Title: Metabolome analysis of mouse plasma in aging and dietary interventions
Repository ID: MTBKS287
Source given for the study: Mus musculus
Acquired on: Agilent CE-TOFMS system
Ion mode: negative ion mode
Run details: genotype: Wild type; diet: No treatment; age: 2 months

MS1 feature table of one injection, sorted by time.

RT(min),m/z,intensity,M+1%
11.18,61.600,1.7e3,-
11.18,61.527,1.7e3,-
11.18,61.545,1.7e3,-
11.22,92.335,3.1e3,-
11.22,92.604,1.7e3,-
11.22,152.059,1.5e3,-
11.23,194.993,3.1e3,-
11.24,61.221,2.3e3,-
11.24,124.030,2.0e3,-
11.24,121.823,1.4e3,-
11.27,92.324,3.3e3,-
11.27,118.084,1.9e3,-
11.27,72.996,1.5e3,-
11.28,60.617,3.6e3,-
11.28,120.996,2.4e3,-
11.28,118.514,1.8e3,-
11.29,58.793,4.2e3,-
11.29,294.987,2.2e3,-
11.29,91.037,1.8e3,-
11.29,123.993,1.8e3,-
11.30,58.740,4.1e3,-
11.30,61.185,2.3e3,-
11.31,61.089,3.1e3,-
11.31,94.991,2.2e3,-
11.31,61.299,2.1e3,-
11.32,92.307,3.5e3,-
11.32,106.025,2.0e3,-
11.32,61.472,2.0e3,-
11.33,344.977,1.6e3,-
11.34,124.035,2.1e3,-
11.34,118.058,1.9e3,-
11.37,120.804,2.8e3,-
11.37,120.766,2.8e3,-
11.37,120.989,2.4e3,-
11.38,121.329,2.0e3,-
11.38,118.444,1.9e3,-
11.39,60.459,4.2e3,-
11.39,62.031,2.6e3,-
11.39,152.063,1.7e3,-
11.39,62.149,1.3e3,-
